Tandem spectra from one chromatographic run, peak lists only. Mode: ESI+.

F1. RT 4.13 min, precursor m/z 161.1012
strong (>30%): 131.0617 132.0678 145.0743
medium (5-30%): 48.9842 98.9790 119.0648 132.9571 133.0721 146.0835 159.0964

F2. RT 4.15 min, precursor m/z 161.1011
strong (>30%): 131.0600 132.0679
medium (5-30%): 92.0493 116.9682 119.0615 133.0727 139.0093 145.0774 146.0827 147.0911

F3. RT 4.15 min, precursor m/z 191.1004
strong (>30%): 106.0696 108.0779 114.9456 131.0615 133.0733 134.0586 142.9508 149.0840 150.0962 159.0884

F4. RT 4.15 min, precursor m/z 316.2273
strong (>30%): 299.2134 300.2155
medium (5-30%): 130.9241 132.0666 133.0739 146.0804 159.0932 166.9476 208.9581 271.2185

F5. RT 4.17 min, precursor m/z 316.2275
strong (>30%): 299.2116 300.2191
medium (5-30%): 98.9739 132.0674 133.0755 157.1028 158.9721 173.9624 208.9619 271.2190

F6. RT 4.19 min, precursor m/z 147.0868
strong (>30%): 131.0606 132.0686
medium (5-30%): 119.0605 133.0709
weak (<5%): 104.0477

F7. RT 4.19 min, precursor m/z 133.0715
strong (>30%): 92.0481 118.0510 131.0637
medium (5-30%): 91.0465 93.0529 109.0252 114.8763 117.0585 127.9445 128.9248

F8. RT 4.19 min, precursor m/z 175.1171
strong (>30%): 131.0598 132.0684
medium (5-30%): 119.0611 133.0716 145.0762 146.0819
weak (<5%): 80.0506 98.9722 126.9656 173.1078

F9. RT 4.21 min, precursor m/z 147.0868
strong (>30%): 131.0614 132.0691
medium (5-30%): 119.0608 133.0712
weak (<5%): 92.0470 104.0492 105.0565 120.0638 145.0751

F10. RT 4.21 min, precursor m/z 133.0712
strong (>30%): 92.0488 93.0499 118.0534 131.0590
medium (5-30%): 49.0108 71.0838 94.9103 95.9224 109.0356 111.0466

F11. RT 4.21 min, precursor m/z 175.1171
strong (>30%): 132.0684
medium (5-30%): 119.0603 131.0613 133.0712 145.0776 146.0814
weak (<5%): 98.9737 110.9753 147.0849 173.0492

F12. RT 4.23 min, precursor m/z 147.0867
strong (>30%): 131.0611 132.0688
medium (5-30%): 119.0607 133.0711
weak (<5%): 92.0467 104.0482 118.0527 120.0616

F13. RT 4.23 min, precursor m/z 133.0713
strong (>30%): 92.0473 118.0474 131.0632
medium (5-30%): 91.9901 93.0539 95.0537 104.0397 104.0559 105.0666 115.0701

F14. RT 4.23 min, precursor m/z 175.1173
strong (>30%): 131.0603 132.0682
medium (5-30%): 119.0599 133.0725 145.0760
weak (<5%): 92.0499 98.9742 146.0813 147.0879 158.0813

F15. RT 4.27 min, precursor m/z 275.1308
strong (>30%): 171.0925 186.1163 229.1354
medium (5-30%): 172.0996 183.0922 187.1201 196.1004 211.1234 213.1394 230.1371

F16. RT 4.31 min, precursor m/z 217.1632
strong (>30%): 132.9576 145.0790 217.1671
medium (5-30%): 114.9479 121.0978 131.0578 132.0688 142.9543 151.0039 158.0955

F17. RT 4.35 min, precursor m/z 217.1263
strong (>30%): 132.9569 142.9528 157.0756 159.0920 184.1009 199.1237
medium (5-30%): 143.0631 150.9665 169.0784 183.0941

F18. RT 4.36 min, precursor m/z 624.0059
strong (>30%): 622.0287
medium (5-30%): 477.9890 540.0060
weak (<5%): 393.9711 395.9677 413.9754 415.9714 455.9847 475.9939 558.0159

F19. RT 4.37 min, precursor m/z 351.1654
strong (>30%): 98.9793 119.0571 160.0678 161.0907 235.0917 253.1076 259.0350 264.9834 275.0969 293.1387

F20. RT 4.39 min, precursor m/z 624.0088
strong (>30%): 622.0285
medium (5-30%): 477.9861 540.0046 558.0103
weak (<5%): 331.9512 353.9591 393.9711 455.9885 475.9942 541.0114

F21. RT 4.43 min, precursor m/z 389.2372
strong (>30%): 96.0958 119.0633 133.0740 184.0164 186.1293 187.9760 204.9953 252.0639 275.1895 289.1286

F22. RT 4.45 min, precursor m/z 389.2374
strong (>30%): 119.0578 123.0883 133.0886 163.1054 236.0053 267.1534 299.1286 332.1884 368.9740 373.2492

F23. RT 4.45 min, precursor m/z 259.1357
strong (>30%): 185.1085 186.1107 211.1273
medium (5-30%): 98.9737 111.0758 157.0814 171.0865 187.0880 223.1222 241.1360

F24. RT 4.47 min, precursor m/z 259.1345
strong (>30%): 98.9738 145.0768 170.0862 185.1077
medium (5-30%): 129.0418 171.0914 184.0987 186.1142 211.1217 241.1381

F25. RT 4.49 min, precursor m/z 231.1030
strong (>30%): 171.0911 172.1004 173.1012 185.1077 186.1145 213.1011
medium (5-30%): 145.0759 146.0826 169.0747 171.1225

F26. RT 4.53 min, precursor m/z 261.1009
strong (>30%): 98.9732 158.9977
medium (5-30%): 98.9960 159.0203 159.0429 175.9650 199.0876 223.0546 241.0482 259.0989

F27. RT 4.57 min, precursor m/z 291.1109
strong (>30%): 132.9560 141.9673 146.9265 151.0284 191.0625 203.1051 215.0677 233.0861 247.0926 249.1141

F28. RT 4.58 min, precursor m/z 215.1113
strong (>30%): 114.9472 132.9589 142.9546 171.0913 172.0992
medium (5-30%): 131.9489 144.0670 149.9629 158.0862 197.1091

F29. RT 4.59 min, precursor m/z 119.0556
strong (>30%): 119.0593
medium (5-30%): 51.0617 91.0388 91.0559 92.0507 93.0517 102.0311 105.0665 117.0433

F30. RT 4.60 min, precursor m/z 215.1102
strong (>30%): 114.9480 131.9496 132.9574 142.9544 150.9702 172.1002
medium (5-30%): 116.9282 137.0969 138.1021 157.0768

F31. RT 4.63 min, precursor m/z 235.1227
strong (>30%): 105.0658 122.0240 132.9571 139.0099 149.1523 158.1062 168.0266 181.0688 188.9148 233.1087

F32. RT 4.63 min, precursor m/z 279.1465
strong (>30%): 163.0709 203.1046 221.1153
medium (5-30%): 123.0443 136.9418 156.8908 165.0726 175.9727 219.0924 261.1461

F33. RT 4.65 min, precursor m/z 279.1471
strong (>30%): 163.0732 203.1042 221.1180
medium (5-30%): 113.0019 124.0551 149.1063 163.0332 189.0517 216.9228 261.1464

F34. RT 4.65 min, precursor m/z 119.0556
strong (>30%): 47.0384 92.0469 102.0291 103.0582

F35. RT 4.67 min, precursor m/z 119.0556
strong (>30%): 92.0497 119.0586
medium (5-30%): 60.9172 92.0740 93.0517 106.0677

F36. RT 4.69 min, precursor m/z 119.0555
strong (>30%): 92.0569 93.0613
medium (5-30%): 92.9040

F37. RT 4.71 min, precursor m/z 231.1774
strong (>30%): 132.0692 145.0778
medium (5-30%): 119.0600 131.0603 131.9728 132.9619 133.0746 142.9523 146.0828 159.0918

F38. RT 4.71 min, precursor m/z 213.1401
strong (>30%): 132.9592 142.9542
medium (5-30%): 100.9453 114.9482 129.0512 150.9701 155.9754 173.9631 186.0966 211.1219

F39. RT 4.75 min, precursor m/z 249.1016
strong (>30%): 167.9178 177.9192 185.9286 203.1047
medium (5-30%): 102.9654 121.0400 131.0596 158.9137 168.9202 177.0669

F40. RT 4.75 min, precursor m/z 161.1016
strong (>30%): 132.0685 145.0745
medium (5-30%): 95.0925 105.0734 115.0554 119.0594 131.0618 144.9279 145.0476 146.0856

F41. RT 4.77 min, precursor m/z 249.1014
strong (>30%): 203.1048
medium (5-30%): 128.0458 132.9525 159.0983 179.0293 183.0951 185.9225 204.1066 231.0958 247.0983

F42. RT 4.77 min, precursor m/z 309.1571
strong (>30%): 182.0794 195.0662 203.1019 210.0999 224.0718 249.1019 251.1264 253.1070 254.1178 307.1548

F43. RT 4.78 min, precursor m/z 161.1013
strong (>30%): 132.0686
medium (5-30%): 47.9926 57.8901 130.0675 131.0619 133.0670 133.0843 143.0845 145.0749 146.0849

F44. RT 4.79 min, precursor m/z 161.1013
strong (>30%): 131.0592 132.0679
medium (5-30%): 98.9712 121.0444 127.9310 133.0698 133.0838 145.0750 146.0854 147.0908

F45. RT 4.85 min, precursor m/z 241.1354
strong (>30%): 98.9744 121.1001 123.0820 137.0937 183.0910
medium (5-30%): 159.0906 163.1147 165.0933 198.9895 201.1014

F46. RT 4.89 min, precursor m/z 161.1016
strong (>30%): 131.0612 132.0676 145.0779
medium (5-30%): 82.8721 94.0616 98.9739 104.0487 119.0584 133.0762 146.0819

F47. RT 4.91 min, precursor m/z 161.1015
strong (>30%): 131.0598 132.0679 145.0760
medium (5-30%): 66.0843 92.0493 104.0490 106.0617 119.0607 121.0597 146.0845

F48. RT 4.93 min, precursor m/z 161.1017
strong (>30%): 132.0691
medium (5-30%): 115.0597 116.9875 119.0609 131.0606 133.0723 145.0765 146.0312 146.0853 159.0831

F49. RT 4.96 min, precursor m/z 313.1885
strong (>30%): 133.0761 157.9787 229.1122 231.1031 235.0859 235.1289 238.1024 253.0906 272.1439 295.1124

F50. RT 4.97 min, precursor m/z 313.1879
strong (>30%): 98.9729 110.9731 130.0085 187.0663 189.1309 203.0421 226.9682 236.9899 256.0861 271.1533

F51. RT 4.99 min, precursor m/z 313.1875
strong (>30%): 119.0593 144.0720 180.8897 186.0722 210.9399 233.1194 235.0287 242.8776 271.1540 275.0540

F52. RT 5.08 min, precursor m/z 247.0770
strong (>30%): 132.0665 245.2026
medium (5-30%): 105.0788 107.0696 145.0770 148.0422 167.9135 194.9899 203.1009 239.0886

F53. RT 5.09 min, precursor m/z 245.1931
strong (>30%): 132.0671 145.0775
medium (5-30%): 131.9494 133.9979 146.0915 149.0167 159.0872 163.0074 169.0849 187.1210

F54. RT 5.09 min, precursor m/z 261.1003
strong (>30%): 98.9731 159.0890 173.1079 213.1409
medium (5-30%): 158.0837 171.0960 172.1013 174.1110 214.1390 259.1418

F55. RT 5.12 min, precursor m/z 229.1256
strong (>30%): 171.0912 172.1003 186.1167 211.1252
medium (5-30%): 123.0822 158.0824 173.1025 187.1199 196.1005 199.0853

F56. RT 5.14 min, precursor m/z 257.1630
strong (>30%): 98.9761 132.9585 173.1067 191.9725
medium (5-30%): 114.9482 150.9702 156.8925 172.1037 173.9613 198.1236

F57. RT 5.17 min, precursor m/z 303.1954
strong (>30%): 173.0709 191.0816
medium (5-30%): 124.1114 131.0597 144.1032 145.0776 160.9952 192.0865 205.0933 299.1407

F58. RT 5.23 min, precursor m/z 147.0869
strong (>30%): 131.0612 132.0693
medium (5-30%): 119.0602 133.0718
weak (<5%): 92.0482 104.0475 120.0635 121.0237 134.0751 145.0781

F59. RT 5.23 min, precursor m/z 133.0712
strong (>30%): 92.0473 131.0582
medium (5-30%): 82.0164 91.0447 91.9807 93.0513 93.9095 118.0546 122.0180 129.0447

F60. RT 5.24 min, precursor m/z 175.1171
strong (>30%): 132.0683
medium (5-30%): 119.0615 131.0613 133.0743 145.0777 146.0823
weak (<5%): 97.9903 104.0510 112.0023 159.0887

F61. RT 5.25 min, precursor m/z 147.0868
strong (>30%): 131.0608 132.0687
medium (5-30%): 119.0603 133.0705
weak (<5%): 92.0470 104.0481 120.0657

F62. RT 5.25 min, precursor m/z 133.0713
strong (>30%): 92.0479 118.0560 131.0607
medium (5-30%): 58.8993 90.8606 93.0465 98.9552 119.0594 125.0903 130.9946

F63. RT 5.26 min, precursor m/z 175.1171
strong (>30%): 131.0607 132.0687
medium (5-30%): 98.9745 119.0622 133.0714 145.0773 146.0812 159.0878
weak (<5%): 89.9737 157.0753

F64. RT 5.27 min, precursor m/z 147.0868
strong (>30%): 131.0607 132.0685
medium (5-30%): 119.0607 133.0706
weak (<5%): 92.0500 104.0486 120.0686 145.0770

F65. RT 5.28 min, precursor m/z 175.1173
strong (>30%): 131.0596 132.0689
medium (5-30%): 133.0722 145.0782
weak (<5%): 98.9895 118.9663 119.0590 129.0671 134.0792 149.1065

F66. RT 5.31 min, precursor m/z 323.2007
strong (>30%): 127.9602 175.1193 179.1129 238.1210 239.1133 267.1480 293.1683 321.1803
medium (5-30%): 233.0726 268.1568

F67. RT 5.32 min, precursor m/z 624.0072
strong (>30%): 622.0292
medium (5-30%): 540.0037
weak (<5%): 331.9567 393.9796 413.9755 455.9852 475.9965 477.9864 541.0049 558.0098

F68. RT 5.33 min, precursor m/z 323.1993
strong (>30%): 119.0854 139.8640 197.0587 211.0871 224.1223 238.1052 261.1489 267.1534 293.1679 303.1644

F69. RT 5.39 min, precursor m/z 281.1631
strong (>30%): 171.0628
medium (5-30%): 98.9741 118.8382 130.0495 156.8934 172.0723 198.0314 232.8268 263.9197 279.1610

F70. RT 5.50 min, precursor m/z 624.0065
strong (>30%): 622.0276
medium (5-30%): 540.0024
weak (<5%): 331.9584 351.9574 393.9728 413.9831 455.9878 476.0007 477.9885 558.0114

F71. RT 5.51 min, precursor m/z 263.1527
strong (>30%): 98.9751 102.9649 114.9467 126.9701 133.0763 135.0635 169.0983 171.0850 217.1397 249.8682

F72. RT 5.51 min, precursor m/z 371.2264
strong (>30%): 133.0832 147.0934 165.1700 170.9835 271.0061 272.9451 308.9691 329.1984 332.0328 355.9540

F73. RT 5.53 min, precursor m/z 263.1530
strong (>30%): 98.9740 100.9713 122.9622 144.0864 145.0859 149.0773 157.1028 160.0880 187.2188 217.0489

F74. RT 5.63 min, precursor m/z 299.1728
strong (>30%): 123.0795 127.0417 159.0053 159.9848 172.0903 174.8956 176.9985 196.0187 234.9677 238.9779

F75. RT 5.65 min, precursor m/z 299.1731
strong (>30%): 97.1044 117.9661 125.9726 155.0369 156.8911 179.1023 192.1062 201.0012 256.9601 265.1811

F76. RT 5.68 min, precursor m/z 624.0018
strong (>30%): 622.0272
medium (5-30%): 477.9917 540.0102 558.0181
weak (<5%): 331.9573 393.9713 413.9773 415.9892 455.9930 457.9821

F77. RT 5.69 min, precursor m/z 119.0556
strong (>30%): 56.9001 88.9203 92.0532 98.9550 102.0491
medium (5-30%): 75.9028

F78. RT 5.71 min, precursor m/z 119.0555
strong (>30%): 119.0590
medium (5-30%): 92.0502 93.0536 96.0235
weak (<5%): 92.0835

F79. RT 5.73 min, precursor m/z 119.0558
strong (>30%): 92.0468 93.0548
medium (5-30%): 61.9993 117.0714

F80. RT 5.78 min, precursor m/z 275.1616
strong (>30%): 131.0604
medium (5-30%): 104.0475 130.9618 132.0635 132.9549 149.0191 149.0703 161.0734 178.0845 250.0568

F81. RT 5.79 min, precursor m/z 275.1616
strong (>30%): 131.0598
medium (5-30%): 132.0616 133.0579 133.9823 149.0743 150.9674 157.9989 171.0823 196.9247 266.0787

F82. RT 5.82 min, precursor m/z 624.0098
strong (>30%): 622.0262
medium (5-30%): 477.9915 540.0048
weak (<5%): 269.9384 331.9514 393.9725 455.9932 475.9977 541.0085 558.0107

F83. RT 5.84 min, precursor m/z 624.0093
strong (>30%): 622.0275
medium (5-30%): 477.9878 540.0035
weak (<5%): 331.9522 351.9594 353.9529 413.9914 455.9859 475.9959 558.0156

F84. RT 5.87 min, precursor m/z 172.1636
strong (>30%): 132.0680
medium (5-30%): 119.0608 131.0602 145.0757 146.0837
weak (<5%): 118.0604 119.0203 133.0711 157.0762 158.0847

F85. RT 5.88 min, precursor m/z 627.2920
strong (>30%): 277.0649 289.1485 295.0871 307.1654 313.0973 325.1693 333.1407 351.1476 369.1616
medium (5-30%): 624.0320

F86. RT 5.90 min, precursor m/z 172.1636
strong (>30%): 132.0681
medium (5-30%): 118.0510 119.0613 131.0607 131.0853 133.0769 145.0749 146.0800
weak (<5%): 127.0595 158.0805

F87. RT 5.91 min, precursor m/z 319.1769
strong (>30%): 123.9961 174.0394 175.0061 197.0167 197.0446 245.2343 261.1447 262.1414 273.1084 317.1630

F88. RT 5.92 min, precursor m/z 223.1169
strong (>30%): 92.0473 131.0501 133.1004 146.0744 149.0213 150.0899 162.0970 176.0389 194.2021 207.0905

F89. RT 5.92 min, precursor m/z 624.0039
strong (>30%): 622.0275
medium (5-30%): 415.9782 477.9897 540.0063
weak (<5%): 331.9580 393.9720 413.9768 455.9933 476.0023 558.0157

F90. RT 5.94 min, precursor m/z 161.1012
strong (>30%): 131.0609 132.0681 145.0777
medium (5-30%): 83.1095 102.9977 105.0727 119.0598 133.0688 146.0851 157.0803

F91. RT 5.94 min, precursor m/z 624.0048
strong (>30%): 622.0287
medium (5-30%): 477.9891 540.0092
weak (<5%): 331.9560 393.9729 415.9669 455.9861 475.9973 541.0129 558.0101

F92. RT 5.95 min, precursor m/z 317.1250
strong (>30%): 98.9698 123.0799 157.0802 179.0639 201.0903 203.1030 216.9473 271.0515 295.1466 317.1291

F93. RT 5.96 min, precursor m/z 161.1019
strong (>30%): 131.0617 132.0679 145.0755
medium (5-30%): 65.9065 77.0507 92.0491 104.9911 119.0587 133.0766 146.0858

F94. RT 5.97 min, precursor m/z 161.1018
strong (>30%): 131.0573 132.0676 145.0758
medium (5-30%): 100.9333 107.9232 119.0676 131.8494 133.0661 146.0823 146.1152

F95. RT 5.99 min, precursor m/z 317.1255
strong (>30%): 93.0652 98.9749 123.0854 150.9918 175.0219 225.9595 233.1224 245.0816 262.0921 297.1535

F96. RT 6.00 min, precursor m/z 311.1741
strong (>30%): 149.0234
medium (5-30%): 115.9594 150.0259 153.0520 166.9996 167.9417 175.0744 199.9416 200.1075 209.1162

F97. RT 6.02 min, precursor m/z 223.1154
strong (>30%): 195.0931
medium (5-30%): 168.0697 181.0675 194.0854 196.0948 207.0931 208.0979
weak (<5%): 115.0576 122.1057 157.0303

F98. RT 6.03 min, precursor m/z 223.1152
strong (>30%): 195.0929
medium (5-30%): 193.0753 194.0851 196.0956 207.0931 208.1005 221.1042
weak (<5%): 145.0749 180.0667 182.0907

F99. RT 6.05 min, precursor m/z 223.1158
strong (>30%): 195.0939
medium (5-30%): 140.0477 161.0990 173.0311 193.0883 194.0849 196.0950 207.0321 207.0937 208.0979

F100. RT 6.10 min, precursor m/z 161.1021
strong (>30%): 131.0600 132.0683 145.0772
medium (5-30%): 66.0375 104.0493 121.0007 132.9916 133.0722 145.1004 146.0870

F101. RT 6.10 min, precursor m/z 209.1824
strong (>30%): 75.9412 105.0683 107.0471 109.1042 121.0982 131.0357 133.0787 134.1108 135.1178 169.1553

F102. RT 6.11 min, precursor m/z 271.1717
strong (>30%): 172.0979 173.1097
medium (5-30%): 127.9850 158.0867 159.0926 171.0876 171.1092 174.1111 198.1167 213.1419

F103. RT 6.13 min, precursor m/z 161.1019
strong (>30%): 131.0600 132.0687 145.0757 146.0837
medium (5-30%): 92.0474 119.0634 128.9678 134.0693 145.1581 147.0845

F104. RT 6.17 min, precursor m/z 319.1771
strong (>30%): 112.0863 171.1188 191.0558 197.0755 224.9358 255.0563 261.1565 262.1480 299.8082 317.1764

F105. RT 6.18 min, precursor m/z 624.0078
strong (>30%): 622.0282
medium (5-30%): 477.9924 540.0057
weak (<5%): 351.9608 352.9392 393.9708 413.9798 455.9887 475.9944 558.0172

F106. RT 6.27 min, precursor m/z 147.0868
strong (>30%): 131.0609 132.0689
medium (5-30%): 119.0595 133.0712
weak (<5%): 92.0491 104.0499 145.0802

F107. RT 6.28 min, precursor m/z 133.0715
strong (>30%): 92.0492 118.0500 131.0651
medium (5-30%): 92.0741 93.0518 103.0562 104.0478 105.0687 107.1149 119.9812

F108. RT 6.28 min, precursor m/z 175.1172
strong (>30%): 132.0688
medium (5-30%): 119.0612 131.0610 133.0701 145.0750
weak (<5%): 100.9945 104.0466 146.0812 147.0878 159.0904

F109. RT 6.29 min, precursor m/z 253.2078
strong (>30%): 141.0918
medium (5-30%): 107.0811 113.0607 114.9465 127.0757 132.9585 142.1010 167.1085 169.1185 206.0852

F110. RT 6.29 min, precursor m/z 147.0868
strong (>30%): 131.0608 132.0686
medium (5-30%): 119.0609 133.0710
weak (<5%): 92.0477 104.0476 105.0553 134.0761 145.0791

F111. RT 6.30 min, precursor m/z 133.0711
strong (>30%): 92.0476 118.0522 131.0620
medium (5-30%): 93.0553 104.1371 105.0599 116.0516 117.0047 126.9028 130.0857

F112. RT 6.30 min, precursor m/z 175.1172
strong (>30%): 131.0601 132.0680
medium (5-30%): 98.9760 119.0603 133.0722 145.0782 146.0814
weak (<5%): 96.0197 158.0848 159.0924

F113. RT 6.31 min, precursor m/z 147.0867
strong (>30%): 131.0611 132.0690
medium (5-30%): 119.0606 133.0713
weak (<5%): 92.0488 104.0494 120.0608 145.0740

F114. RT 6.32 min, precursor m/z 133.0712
strong (>30%): 92.0502 106.0699 131.0613
medium (5-30%): 53.9992 103.9607 104.0539 111.1053 111.9664 117.0801 127.9805

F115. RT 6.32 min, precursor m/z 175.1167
strong (>30%): 132.0683
medium (5-30%): 119.0578 131.0607 133.0712 145.0766 146.0817 159.0889
weak (<5%): 98.9740 104.0519 120.0553

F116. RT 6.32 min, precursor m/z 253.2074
strong (>30%): 141.0908
medium (5-30%): 109.1023 113.0594 127.0753 132.9563 135.1160 142.0921 153.1266 197.1553 235.0872

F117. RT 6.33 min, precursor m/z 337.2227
strong (>30%): 140.9669 147.0544 224.9507 256.9738 261.1616 277.0930 295.1062 311.1453 335.1896 335.2232

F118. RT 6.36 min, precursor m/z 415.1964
strong (>30%): 119.0844
medium (5-30%): 107.0850 117.0669 119.0594 120.0931 133.0626 135.0840 156.9807 163.0327 171.1188

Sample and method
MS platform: impact
Preparation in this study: Sea surface water extracted on C18 or carbon solid phase; aerosol collected as sea spray; injections of 5-20 uL; reversed-phase LC on Bruker maXis Impact QTOF.
Sample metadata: method: injection 10 uL; extract: aerosol headspace collection; material: sea spray aerosol
Data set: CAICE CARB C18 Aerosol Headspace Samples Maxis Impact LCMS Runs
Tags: CAICE
MassIVE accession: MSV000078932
